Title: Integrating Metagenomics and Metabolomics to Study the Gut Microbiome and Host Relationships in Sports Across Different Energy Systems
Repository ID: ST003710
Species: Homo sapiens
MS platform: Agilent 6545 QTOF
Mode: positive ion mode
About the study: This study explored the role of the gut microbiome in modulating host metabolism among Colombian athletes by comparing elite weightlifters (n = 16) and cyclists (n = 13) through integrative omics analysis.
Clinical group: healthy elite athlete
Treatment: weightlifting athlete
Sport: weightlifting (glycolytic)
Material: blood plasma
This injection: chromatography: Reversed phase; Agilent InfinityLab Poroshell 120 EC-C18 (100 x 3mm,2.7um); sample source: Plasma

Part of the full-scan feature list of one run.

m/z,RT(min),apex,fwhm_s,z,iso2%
1079.250,9.46,8.5e3,9,1,-
358.296,9.63,2.5e4,5,1,3
370.296,9.69,9.7e3,4,-,-
370.296,9.83,6.0e4,4,1,-
268.264,9.94,8.8e3,5,-,-
371.328,9.94,8.5e3,4,1,-
415.213,9.96,3.6e5,4,1,5
119.086,9.96,1.7e5,4,1,1
437.194,9.96,6.3e4,4,1,5
135.081,9.96,5.3e4,4,1,-
453.168,9.96,4.8e4,4,1,11
281.139,9.96,3.5e4,4,1,-
107.086,9.96,2.7e4,4,1,-
468.309,9.96,1.4e4,4,1,-
432.239,9.96,1.3e4,4,1,-
251.128,9.99,3.4e4,4,1,-
205.123,9.99,1.3e4,4,1,-
316.322,10.04,9.1e4,4,1,3
288.254,10.06,1.6e4,4,1,-
264.269,10.09,2.5e4,5,1,-
380.257,10.09,1.6e4,5,1,6
270.316,10.14,5.8e4,5,1,1
370.295,10.17,1.1e4,4,1,-
299.139,10.19,1.5e4,5,1,-
585.270,10.19,1.3e4,5,1,6
468.309,10.22,1.1e5,4,1,4
316.322,10.26,4.6e5,4,1,3
494.325,10.39,2.2e4,4,1,7
518.325,10.40,2.2e4,4,1,7
542.325,10.45,4.9e4,4,1,8
316.322,10.47,4.2e5,5,1,3
149.060,10.47,2.3e4,5,1,-
337.105,10.47,1.2e4,4,1,-
105.034,10.47,9.4e3,4,-,-
512.336,10.50,4.1e4,4,1,5
372.312,10.52,2.0e4,5,1,-
518.325,10.54,1.9e4,5,1,-
256.300,10.55,8.5e3,6,1,-
304.301,10.59,1.0e5,6,1,3
494.325,10.64,1.9e5,4,1,5
516.307,10.64,8.5e3,4,-,-
585.269,10.65,1.1e4,4,1,8
299.139,10.65,1.1e4,4,-,-
223.064,10.67,1.2e4,4,1,-
482.325,10.67,9.5e3,6,1,-
337.274,10.83,1.1e4,5,1,-
478.293,10.83,1.0e4,4,1,-
579.293,10.83,9.2e3,5,1,-
526.293,10.88,8.7e3,4,-,-
520.342,10.90,9.5e5,4,1,5
184.073,10.90,1.2e5,5,1,-
542.322,10.90,7.4e4,4,1,-
558.296,10.90,1.9e4,4,1,-
1039.674,10.90,1.8e4,4,-,-
104.107,10.90,1.4e4,6,-,-
603.293,10.90,1.3e4,5,1,-
125.000,10.90,1.2e4,5,-,-
502.294,10.90,1.1e4,4,1,-
361.274,10.90,9.8e3,5,1,-
619.258,10.90,9.1e3,4,-,-
398.327,10.92,1.7e4,8,-,-
482.325,10.93,8.8e4,4,1,4
544.341,10.95,2.4e5,4,1,6
568.341,10.95,5.7e4,5,1,9
566.323,10.95,1.8e4,4,1,-
223.133,10.97,1.1e4,4,-,-
478.293,11.06,8.1e4,4,1,4
526.293,11.06,6.0e4,4,1,-
337.274,11.06,1.5e4,4,1,-
502.293,11.10,8.0e4,4,1,5
562.309,11.11,1.1e4,6,1,-
590.321,11.11,1.1e4,5,1,-
1021.627,11.11,8.6e3,4,-,-
520.347,11.13,1.5e6,5,-,-
521.346,11.13,1.2e6,5,1,3
1039.676,11.13,7.5e5,4,1,17
568.341,11.13,2.7e5,5,1,6
542.323,11.13,1.1e5,7,1,-
184.073,11.13,7.5e4,5,1,-
104.107,11.13,7.4e4,6,1,-
1061.656,11.13,4.5e4,4,1,-
558.296,11.13,3.2e4,5,1,14
502.330,11.13,2.1e4,7,1,-
1092.586,11.13,1.9e4,4,1,28
1066.129,11.13,1.7e4,3,-,-
1050.658,11.13,1.5e4,3,2,-
619.258,11.13,1.2e4,6,1,-
547.300,11.13,1.1e4,4,2,-
806.966,11.13,1.1e4,4,-,-
791.986,11.13,1.1e4,4,2,-
281.295,11.13,1.0e4,5,1,-
1052.656,11.13,9.9e3,4,-,-
1063.673,11.15,2.7e5,3,1,19
1087.672,11.15,8.2e4,5,1,21
1063.158,11.15,1.4e4,4,1,-
544.342,11.16,1.2e6,4,1,6
566.322,11.16,4.8e4,5,1,-
1085.655,11.16,2.1e4,5,1,-
582.296,11.18,1.5e4,5,1,10
424.343,11.26,9.8e4,4,1,5
454.293,11.31,8.5e3,4,1,-
298.348,11.33,1.7e5,6,1,3
508.340,11.33,1.5e4,6,1,6
521.344,11.36,1.8e4,5,-,-
184.074,11.38,2.9e5,5,1,1
991.674,11.38,1.2e5,3,1,17
104.107,11.38,1.9e4,5,1,-
478.330,11.38,1.3e4,5,1,-
1080.562,11.38,8.5e3,4,1,62
496.344,11.39,1.4e6,5,1,7
518.323,11.39,1.1e5,5,1,-
534.296,11.39,3.0e4,5,1,9
125.000,11.39,2.5e4,5,-,-
1013.656,11.39,2.4e4,3,1,-
1015.634,11.39,1.6e4,4,1,-
595.258,11.39,1.2e4,6,-,-
98.984,11.39,9.4e3,6,-,-
1044.585,11.39,8.7e3,4,1,-
546.356,11.44,4.5e4,5,1,6
570.356,11.49,5.1e4,5,1,6
431.316,11.49,1.8e4,4,1,8
332.332,11.53,9.4e3,6,1,-
454.294,11.59,5.9e4,4,1,4
235.170,11.59,1.9e4,4,1,-
249.185,11.63,9.1e3,4,-,-
538.309,11.64,9.1e3,9,-,-
496.458,11.66,3.6e5,4,-,-
184.074,11.66,1.4e5,6,1,-
498.394,11.66,3.7e4,6,-,-
1018.129,11.66,3.3e4,5,2,-
523.299,11.66,1.4e4,6,2,-
125.000,11.66,1.3e4,5,-,-
524.300,11.66,1.3e4,5,2,-
770.464,11.66,1.2e4,6,2,-
258.110,11.66,1.1e4,6,1,-
313.275,11.66,1.1e4,10,1,-
599.440,11.66,8.9e3,5,1,-
991.678,11.67,1.4e6,5,1,24
497.347,11.67,1.4e6,6,1,4
546.357,11.67,1.8e5,5,1,6
104.107,11.67,9.1e4,7,1,-
992.755,11.67,8.7e4,9,-,-
1041.689,11.67,8.3e4,4,1,22
1013.656,11.67,6.9e4,6,1,-
478.330,11.67,3.7e4,6,1,6
522.797,11.67,1.2e4,6,1,65
1029.630,11.67,1.1e4,6,1,36
1002.657,11.69,2.2e4,6,2,-
1044.586,11.69,2.1e4,7,1,23
755.987,11.69,1.3e4,6,2,-
595.258,11.69,1.3e4,9,1,-
402.357,11.69,9.0e3,9,1,-
518.323,11.71,1.2e5,9,1,-
1015.638,11.71,3.6e4,7,1,-
534.297,11.71,3.4e4,8,1,-
1080.564,11.71,1.0e4,4,1,43
400.343,11.74,1.4e5,4,1,-
544.339,11.79,3.0e4,5,1,-
522.357,11.81,4.1e5,5,1,6
332.332,11.82,8.3e4,6,1,4
570.356,11.86,1.9e4,5,1,-
284.332,11.87,4.0e4,6,1,3
540.366,11.94,1.2e4,5,1,-
480.309,11.97,4.3e4,5,1,5
426.359,12.02,1.8e5,4,1,-
546.353,12.02,2.0e4,5,1,8
438.299,12.02,1.4e4,4,1,-
482.362,12.04,2.6e5,5,1,5
522.360,12.05,1.5e6,6,-,-
523.361,12.05,8.6e5,5,1,3
1043.707,12.05,2.7e5,4,1,19
544.338,12.05,1.3e5,6,1,-
104.107,12.05,5.4e4,6,1,-
1065.687,12.05,4.2e4,4,1,-
184.073,12.05,3.9e4,6,1,-
560.312,12.05,3.5e4,5,1,15
1003.710,12.05,3.0e4,4,1,19
1067.668,12.05,2.7e4,4,1,22
504.345,12.05,2.0e4,6,1,-
1096.618,12.05,1.6e4,5,1,22
1055.189,12.05,1.5e4,4,-,-
621.275,12.05,1.1e4,6,1,12
1001.695,12.07,1.3e4,3,1,-
480.346,12.09,2.0e5,5,1,-
502.328,12.10,9.2e3,5,1,-
399.251,12.20,1.9e4,5,1,7
233.190,12.24,2.3e4,5,1,-
572.372,12.25,2.2e4,4,1,-
510.356,12.27,4.6e4,5,1,6
309.327,12.35,9.0e3,5,1,-
326.379,12.37,1.2e5,6,1,3
464.314,12.38,8.6e3,5,1,-
326.413,12.40,8.7e3,6,1,-
508.377,12.42,8.6e4,5,1,-
510.357,12.43,1.3e5,4,1,5
532.338,12.43,1.2e4,4,1,-
548.372,12.47,3.9e4,5,1,8
506.361,12.47,1.1e4,6,1,-
270.316,12.50,1.0e4,7,1,-
223.064,12.55,2.5e4,4,1,15
225.043,12.55,9.4e3,5,-,-
281.051,12.57,1.0e4,6,1,-
243.175,12.58,1.3e4,5,1,-
762.559,12.60,1.4e4,8,1,17
121.028,12.62,3.2e4,5,1,-
383.205,12.62,1.3e4,6,1,-
259.155,12.62,9.6e3,5,-,-
121.039,12.62,8.9e3,5,-,-
782.572,12.63,5.1e5,5,1,30
758.572,12.63,3.4e5,5,1,-
149.023,12.63,2.5e5,5,1,1
786.602,12.63,1.5e5,5,1,15
760.585,12.63,1.2e5,5,1,11
808.586,12.63,4.2e4,5,1,-
768.592,12.63,3.6e4,5,1,-
810.601,12.63,3.5e4,5,1,-
794.607,12.63,3.2e4,5,1,28
129.018,12.63,2.6e4,5,1,-
703.576,12.63,2.2e4,5,1,-
744.591,12.63,2.1e4,5,1,19
185.081,12.63,2.1e4,5,-,-
718.532,12.63,2.0e4,6,1,14
756.555,12.63,1.8e4,5,1,-
812.616,12.63,1.7e4,5,1,19
742.576,12.63,1.5e4,5,1,-
494.361,12.63,1.5e4,4,1,-
766.575,12.63,1.3e4,6,1,-
361.223,12.63,1.1e4,5,1,-
729.592,12.63,9.7e3,5,1,-
785.649,12.63,9.6e3,6,-,-
301.142,12.63,9.0e3,5,1,-
772.587,12.63,8.9e3,5,1,25
496.341,12.63,8.7e3,6,-,-
787.661,12.63,8.7e3,8,-,-
111.008,12.63,8.5e3,4,-,-
705.590,12.63,8.5e3,5,1,11
184.074,12.65,9.2e3,6,-,-
674.506,12.66,2.3e4,6,1,11
630.480,12.70,2.6e4,6,1,11
586.453,12.73,2.7e4,5,1,9
542.427,12.76,2.8e4,6,1,8
498.401,12.80,2.6e4,6,1,-
454.375,12.81,1.8e4,6,1,6
339.196,12.81,1.4e4,4,1,-
118.086,12.81,1.1e4,90,-,-
430.390,12.83,5.2e4,5,1,5
393.322,12.83,1.2e4,5,1,-
410.349,12.83,1.1e4,5,1,-
349.295,12.85,1.0e4,5,1,-
428.375,12.86,5.7e4,5,1,-
854.585,12.86,9.7e3,8,1,18
810.558,12.91,2.1e4,8,1,13
524.373,12.93,7.9e5,4,1,5
184.074,12.93,8.2e4,4,1,-
546.354,12.93,7.0e4,4,1,5
360.363,12.93,3.2e4,6,1,5
562.328,12.93,1.3e4,4,1,13
1047.735,12.93,8.5e3,4,-,-
766.532,12.95,2.9e4,7,1,15
722.506,12.98,3.7e4,7,1,12
678.480,13.03,4.2e4,8,1,9
634.453,13.06,4.6e4,8,1,9
400.380,13.08,1.1e4,6,1,-
590.427,13.09,3.9e4,7,1,9
607.182,13.11,8.4e3,5,1,-
482.325,13.13,8.8e4,5,1,4
547.404,13.13,1.1e4,13,-,-
341.305,13.13,1.1e4,5,1,-
619.492,13.14,1.3e4,15,1,14
502.374,13.18,2.3e4,7,1,7
458.348,13.18,9.4e3,9,1,-
546.400,13.21,3.2e4,14,-,-
525.377,13.23,1.2e6,6,1,3
1047.738,13.23,6.5e5,4,1,18
524.492,13.23,2.2e5,4,-,-
546.354,13.23,2.0e5,7,1,5
1069.719,13.23,7.2e4,4,1,22
184.074,13.23,5.4e4,6,1,-
104.107,13.23,5.1e4,6,1,-
1058.720,13.23,1.8e4,4,2,-
552.332,13.23,1.7e4,4,2,-
506.362,13.23,1.6e4,7,1,-
814.014,13.23,1.0e4,4,2,-
626.297,13.23,8.7e3,7,1,42
1085.691,13.23,8.4e3,4,1,-
562.328,13.24,4.3e4,7,1,14
257.190,13.29,1.9e4,5,1,-
550.388,13.51,2.9e4,5,1,-
121.101,13.51,1.4e4,6,1,-
185.117,13.52,3.7e4,6,1,-
139.112,13.52,3.2e4,5,1,-
309.204,13.52,1.3e4,10,1,-
466.330,13.59,1.7e4,5,1,-
111.117,13.61,3.2e4,5,1,-
69.070,13.61,1.2e4,6,-,-
510.393,13.69,4.7e4,6,1,-
508.377,13.69,2.8e4,5,1,-
521.421,13.70,1.3e4,4,1,-
336.326,13.75,1.4e4,7,1,-
363.311,13.77,8.4e3,5,1,-
485.290,13.89,1.2e4,5,-,-
300.291,13.89,9.1e3,5,-,-
75.946,13.92,1.3e4,50,-,-
619.492,13.94,2.0e4,25,1,-
485.293,14.05,1.2e6,5,1,7
507.273,14.05,3.3e5,5,1,6
502.318,14.05,2.7e5,5,1,6
523.247,14.05,2.1e5,5,1,11
189.113,14.05,1.9e5,5,1,-
986.601,14.05,1.4e5,3,1,21
171.102,14.05,1.1e5,5,1,-
127.076,14.05,4.3e4,5,1,-
153.091,14.05,3.8e4,5,1,-
351.181,14.05,2.5e4,5,1,-
319.191,14.05,2.2e4,5,1,-
105.070,14.05,1.8e4,5,-,-
85.065,14.05,1.7e4,5,-,-
467.281,14.05,1.4e4,5,1,-
118.086,14.05,1.4e4,21,-,-
340.395,14.05,1.2e4,7,1,-
538.388,14.05,1.2e4,5,1,-
586.375,14.05,9.9e3,5,1,-
129.091,14.05,9.1e3,5,-,-
109.065,14.05,8.6e3,4,-,-
125.096,14.05,8.5e3,7,-,-
133.102,14.07,3.1e5,5,1,-
149.097,14.07,1.5e5,5,1,-
337.202,14.07,1.4e5,5,1,4
991.556,14.07,9.7e4,5,1,23
530.349,14.07,4.3e4,5,1,11
104.062,14.07,3.3e4,5,-,-
1007.530,14.07,3.3e4,5,1,-
111.081,14.07,2.4e4,5,-,-
516.333,14.07,2.1e4,6,1,-
147.081,14.07,1.4e4,5,-,-
103.054,14.07,1.1e4,5,-,-
487.339,14.07,8.6e3,8,1,-
223.064,14.10,1.0e4,4,-,-
281.248,14.13,9.3e3,5,-,-
481.351,14.15,1.0e4,4,1,-
223.064,14.20,1.7e4,5,-,-
281.051,14.20,1.0e4,5,1,-
297.083,14.20,9.1e3,4,-,-
352.322,14.22,1.4e4,7,1,-
501.395,14.22,8.5e3,5,1,-
507.366,14.28,1.0e4,5,1,-
427.304,14.30,1.7e4,5,1,-
98.961,14.33,1.5e4,176,-,-
619.492,14.38,1.2e4,29,1,-
149.023,14.45,4.0e4,6,1,-
398.233,14.45,3.9e4,5,1,5
509.382,14.51,1.5e4,4,1,-
256.264,14.53,9.3e3,4,1,-
628.464,14.63,8.9e3,5,1,-
572.453,14.65,9.9e3,4,-,-
311.164,14.66,2.4e4,5,1,-
329.248,14.71,1.4e4,4,-,-
584.437,14.71,1.0e4,5,1,-
782.572,14.73,5.9e5,95,1,-
675.545,14.73,1.0e5,33,1,10
804.553,14.73,9.2e4,9,1,-
754.540,14.73,3.9e4,63,1,-
697.527,14.73,2.0e4,8,1,13
820.527,14.73,1.2e4,24,1,-
787.662,14.79,1.3e4,5,-,-
540.411,14.79,9.8e3,4,1,-
313.274,14.81,1.9e4,4,1,-
368.426,14.88,9.2e4,8,1,3
496.385,14.88,8.5e3,6,-,-
552.403,14.89,2.1e4,5,1,-
282.280,14.89,1.3e4,5,1,-
269.227,14.89,1.1e4,4,-,-
780.592,14.94,1.2e4,9,-,-
452.359,14.96,1.1e4,5,-,-
305.248,14.96,8.6e3,4,-,-
313.275,15.07,6.7e4,5,1,-
239.238,15.07,3.3e4,5,1,-
353.267,15.07,2.4e4,5,1,-
257.248,15.07,1.8e4,5,-,-
691.532,15.07,1.7e4,5,1,-
109.101,15.07,1.5e4,6,-,-
95.086,15.07,1.3e4,5,-,-
331.286,15.07,1.1e4,5,-,-
376.319,15.09,1.3e4,5,-,-
57.070,15.09,9.9e3,5,-,-
337.168,15.12,3.0e4,5,1,36
619.492,15.12,2.7e4,11,1,13
281.248,15.12,1.3e4,9,1,-
535.398,15.12,1.0e4,8,1,-
263.238,15.12,1.0e4,5,-,-
808.585,15.14,2.6e5,99,1,-
804.553,15.14,1.5e5,6,1,-
832.584,15.14,1.0e5,5,1,-
830.569,15.14,6.5e4,7,1,-
778.538,15.14,2.6e4,6,1,-
790.575,15.14,2.5e4,6,1,-
816.590,15.14,2.4e4,6,1,-
697.527,15.14,1.6e4,5,1,-
820.527,15.14,1.4e4,12,-,-
764.560,15.14,1.2e4,13,1,-
